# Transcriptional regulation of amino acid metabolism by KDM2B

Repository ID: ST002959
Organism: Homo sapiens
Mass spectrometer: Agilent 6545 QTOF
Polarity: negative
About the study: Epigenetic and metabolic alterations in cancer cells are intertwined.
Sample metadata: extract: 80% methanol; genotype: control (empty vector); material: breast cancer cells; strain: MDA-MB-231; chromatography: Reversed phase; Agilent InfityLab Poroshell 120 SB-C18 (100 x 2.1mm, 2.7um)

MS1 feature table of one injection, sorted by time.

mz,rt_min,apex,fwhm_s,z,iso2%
509.430,1.33,5.9e4,5,-,-
440.681,1.33,5.6e4,5,-,-
586.615,1.33,4.8e4,3,-,-
190.894,1.33,4.7e4,6,-,-
213.010,1.34,3.5e5,3,-,-
410.743,1.34,2.2e5,4,-,-
384.718,1.34,2.1e5,6,-,-
149.044,1.34,2.0e5,8,-,-
522.955,1.34,1.6e5,8,-,-
444.674,1.34,1.4e5,6,-,-
506.674,1.34,1.4e5,4,-,-
442.677,1.34,1.3e5,6,-,-
704.052,1.34,1.2e5,7,-,-
178.036,1.34,1.2e5,3,-,-
459.971,1.34,1.0e5,6,-,-
369.000,1.34,1.0e5,7,-,-
544.936,1.34,9.6e4,8,-,-
246.916,1.34,7.9e4,6,-,-
602.896,1.34,7.4e4,6,-,-
290.969,1.34,7.1e4,3,-,-
240.002,1.34,6.9e4,4,-,-
289.070,1.34,6.9e4,6,-,-
267.963,1.34,6.3e4,5,-,-
480.930,1.34,6.3e4,5,-,-
278.961,1.34,6.3e4,3,-,-
560.592,1.34,6.2e4,4,-,-
510.429,1.34,6.1e4,6,-,-
520.652,1.34,4.8e4,4,-,-
904.271,1.34,4.3e4,5,-,-
484.933,1.34,4.2e4,4,-,-
340.994,1.34,3.9e4,4,-,-
436.967,1.34,3.7e4,6,-,-
360.971,1.35,3.4e5,6,-,-
805.976,1.35,2.6e5,6,1,29
424.978,1.35,2.2e5,7,-,-
287.052,1.35,2.1e5,8,-,-
234.992,1.35,1.9e5,4,-,-
803.929,1.35,1.8e5,4,-,-
460.954,1.35,1.3e5,5,-,-
482.935,1.35,1.3e5,5,-,-
863.932,1.35,1.3e5,4,-,-
500.636,1.35,1.0e5,4,-,-
458.948,1.35,9.6e4,6,-,-
502.634,1.35,9.5e4,5,-,-
269.055,1.35,9.4e4,5,-,-
114.055,1.35,8.8e4,9,-,-
865.929,1.35,8.4e4,6,-,-
859.894,1.35,7.4e4,4,-,-
294.949,1.35,7.3e4,3,-,-
644.989,1.35,7.0e4,8,-,-
540.895,1.35,6.7e4,5,-,-
236.989,1.35,6.5e4,3,-,-
380.016,1.35,5.6e4,4,-,-
460.648,1.35,4.5e4,4,-,-
376.836,1.35,4.2e4,4,-,-
316.832,1.35,4.0e4,6,-,-
426.716,1.35,4.0e4,5,-,-
548.378,1.35,4.0e4,4,-,-
549.377,1.35,3.8e4,4,-,-
743.974,1.36,3.6e5,6,1,67
425.081,1.36,1.9e5,4,-,-
801.933,1.36,1.7e5,5,-,-
274.105,1.36,1.4e5,6,-,-
628.558,1.36,1.3e5,6,-,-
418.930,1.36,1.1e5,5,-,-
861.888,1.36,9.4e4,4,-,-
717.018,1.36,9.4e4,4,2,-
208.028,1.36,9.2e4,6,-,-
539.410,1.36,8.9e4,5,2,-
658.037,1.36,7.7e4,5,-,-
568.388,1.36,7.4e4,6,-,-
537.387,1.36,7.1e4,4,-,-
508.409,1.36,7.1e4,5,-,-
447.063,1.36,7.0e4,4,-,-
638.066,1.36,6.4e4,3,-,-
476.889,1.36,5.8e4,5,-,-
923.888,1.36,5.7e4,4,-,-
558.595,1.36,5.6e4,4,-,-
604.059,1.36,5.4e4,4,-,-
759.948,1.36,5.2e4,5,-,-
701.990,1.36,5.2e4,5,-,-
737.026,1.36,5.0e4,3,-,-
686.516,1.36,4.9e4,4,-,-
577.358,1.36,4.9e4,4,-,-
535.367,1.36,4.7e4,4,-,-
420.926,1.36,4.5e4,4,-,-
458.652,1.36,4.5e4,4,-,-
919.849,1.36,4.0e4,3,-,-
763.990,1.36,3.7e4,3,-,-
657.037,1.37,1.4e5,4,2,-
280.827,1.37,1.0e5,4,-,-
207.836,1.37,9.5e4,10,-,-
644.031,1.37,8.6e4,4,-,-
202.072,1.37,8.0e4,4,-,-
148.006,1.37,7.7e4,4,-,-
696.046,1.37,7.3e4,8,-,-
688.538,1.37,7.0e4,5,-,-
338.786,1.37,6.5e4,6,-,-
566.368,1.37,6.0e4,5,-,-
357.104,1.37,5.7e4,4,-,-
